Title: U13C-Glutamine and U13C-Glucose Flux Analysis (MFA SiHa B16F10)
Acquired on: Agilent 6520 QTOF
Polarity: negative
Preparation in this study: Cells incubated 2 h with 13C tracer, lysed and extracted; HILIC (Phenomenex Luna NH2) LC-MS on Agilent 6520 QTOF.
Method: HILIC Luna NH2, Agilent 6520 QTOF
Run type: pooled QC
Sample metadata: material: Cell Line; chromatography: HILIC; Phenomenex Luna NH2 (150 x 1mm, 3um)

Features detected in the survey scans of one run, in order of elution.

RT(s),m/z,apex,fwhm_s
1744,719.218,1.1e3,13
1746,265.005,2.5e3,103
1746,319.888,1.4e3,81
1746,439.113,1.3e3,46
1746,256.960,1.3e3,49
1747,235.181,1.7e3,69
1747,435.970,1.6e3,8
1747,360.936,1.4e3,45
1748,406.162,2.1e3,67
1748,168.968,1.3e3,8
1748,861.549,1.2e3,14
1749,193.057,3.5e3,21
1749,918.520,2.4e3,93
1749,996.498,1.3e3,94
1750,357.997,2.2e3,192
1750,233.047,1.8e3,39
1750,263.104,1.7e3,12
1750,291.101,1.7e3,11
1750,371.869,1.5e3,48
1750,512.949,1.4e3,129
1751,413.867,2.0e3,40
1751,465.125,1.9e3,16
1751,354.860,1.8e3,11
1752,195.911,1.7e3,14
1753,120.037,1.6e3,66
1754,746.560,2.6e3,94
1754,157.124,1.4e3,38
1754,199.171,1.3e3,47
1755,318.150,2.4e3,85
1755,209.069,1.6e3,49
1755,286.104,1.2e3,14
1756,880.023,1.2e3,95
1757,195.906,1.9e3,15
1757,885.547,1.5e3,41
1758,771.571,1.2e3,70
1760,345.014,2.0e3,25
1760,460.969,1.6e3,249
1761,202.055,1.5e3,87
1761,353.859,1.5e3,71
1761,599.241,1.4e3,7
1762,747.558,1.3e3,26
1762,375.005,1.3e3,181
1763,267.148,1.4e3,34
1764,290.062,1.2e3,4
1764,284.268,1.1e3,58
1765,334.146,1.6e3,46
1765,277.120,1.3e3,19
1766,465.144,1.6e3,8
1766,395.390,1.2e3,42
1767,210.926,3.6e3,84
1767,288.913,1.7e3,7
1767,481.426,1.5e3,29
1767,358.994,1.5e3,26
1767,275.882,1.1e3,79
1768,195.908,1.9e3,24
1768,380.971,1.6e3,77
1768,444.961,1.6e3,12
1769,330.908,1.4e3,11
1769,439.113,1.3e3,42
1771,752.562,1.8e3,117
1771,291.098,1.8e3,27
1771,270.936,1.4e3,12
1775,277.123,1.7e3,5
1776,770.570,2.4e3,147
1776,220.066,1.2e3,36
1777,330.291,2.2e3,21
1778,520.848,1.8e3,61
1779,458.831,1.9e3,25
1779,276.881,1.3e3,53
1781,465.155,1.6e3,15
1781,277.119,1.2e3,17
1781,375.001,1.2e3,13
1782,552.820,1.4e3,59
1782,771.577,1.2e3,11
1782,407.262,1.2e3,13
1783,171.138,1.2e3,18
1784,345.017,1.6e3,10
1786,259.922,2.7e3,52
1786,599.234,1.4e3,78
1788,465.147,1.7e3,21
1789,355.999,2.0e3,170
1790,157.124,1.7e3,61
1790,290.064,1.4e3,9
1792,448.988,2.2e3,173
1792,332.270,2.0e3,89
1794,538.947,2.0e3,183
1794,345.012,1.6e3,13
1794,199.168,1.2e3,18
1795,176.897,1.8e3,34
1797,367.242,1.2e3,36
1798,477.843,1.3e3,18
1799,871.682,2.9e3,103
1800,210.927,3.7e3,37
1800,270.939,1.5e3,11
1800,277.123,1.4e3,23
1801,339.895,1.8e3,15
1802,793.309,3.4e3,58
1803,176.927,1.2e3,10
1804,214.917,1.6e3,15
1805,870.622,2.3e3,71
1805,354.857,1.2e3,30
1806,291.102,1.7e3,24
1806,477.837,1.3e3,22
1806,191.019,1.2e3,15
1807,794.312,2.0e3,65
1807,339.899,1.9e3,12
1807,726.577,1.5e3,107
1807,535.809,1.4e3,57
1810,291.099,1.8e3,24
1811,872.674,2.0e3,80
1811,820.597,2.0e3,118
1811,413.872,1.5e3,10
1811,829.286,1.3e3,43
1812,873.671,2.7e3,119
1814,249.028,1.8e3,12
1814,455.834,1.3e3,23
1814,314.898,1.1e3,15
1816,494.952,1.4e3,9
1817,290.060,1.4e3,61
1817,465.167,1.4e3,6
1820,233.049,1.5e3,6
1820,379.912,1.4e3,14
1821,270.940,1.3e3,39
1822,297.029,1.7e3,113
1822,270.935,1.5e3,14
1822,277.123,1.2e3,29
1822,168.964,1.2e3,49
1823,844.607,3.5e3,67
1823,406.160,1.9e3,157
1823,822.589,1.6e3,127
1823,272.099,1.3e3,19
1825,358.993,1.5e3,55
1825,318.147,1.4e3,14
1825,120.034,1.3e3,7
1825,288.916,1.3e3,9
1826,195.907,2.2e3,217
1826,413.870,1.3e3,8
1826,390.966,1.3e3,41
1828,233.046,1.8e3,42
1831,264.008,2.1e3,105
1831,120.038,1.5e3,17
1831,306.073,1.3e3,9
1832,845.623,1.8e3,70
1832,196.994,1.7e3,10
1835,330.915,1.3e3,58
1836,275.106,2.5e3,8
1836,290.058,1.5e3,6
1839,463.320,1.3e3,19
1840,209.069,1.8e3,63
1841,441.132,2.3e3,152
1841,263.104,1.4e3,14
1842,210.926,3.6e3,73
1842,448.988,2.2e3,155
1842,202.055,1.3e3,51
1844,272.884,2.6e3,256
1844,286.102,1.3e3,78
1844,254.907,1.2e3,79
1845,259.922,2.1e3,165
1845,874.663,1.7e3,71
1845,415.879,1.2e3,8
1847,318.149,1.6e3,86
1847,260.919,1.3e3,6
1847,432.261,1.2e3,33
1848,367.243,1.4e3,21
1849,291.099,1.7e3,18
1849,444.964,1.3e3,25
1850,849.611,3.4e3,123
1850,409.241,1.6e3,64
1850,499.844,1.2e3,101
1851,249.030,2.3e3,34
1854,214.914,1.8e3,109
1854,272.103,1.3e3,54
1854,157.125,1.2e3,8
1855,406.164,1.4e3,9
1856,956.975,1.8e3,140
1857,327.027,1.3e3,14
1857,349.077,1.1e3,15
1858,441.131,2.2e3,32
1858,288.910,1.4e3,13
1858,263.106,1.4e3,9
1860,339.898,1.7e3,91
1861,290.063,1.4e3,22
1864,983.000,1.5e3,198
1864,463.322,1.2e3,23
1865,334.145,1.7e3,102
1865,196.994,1.7e3,28
1866,465.152,1.6e3,65
1867,233.046,2.0e3,41
1867,277.119,1.2e3,56
1867,317.892,1.2e3,41
1868,291.102,1.7e3,10
1868,297.030,1.6e3,18
1868,327.029,1.2e3,19
1869,290.061,1.5e3,43
1870,249.029,2.1e3,11
1871,286.050,1.3e3,32
1871,288.915,1.1e3,8
1874,176.927,1.1e3,25
1875,177.041,3.4e3,222
1876,850.614,1.3e3,78
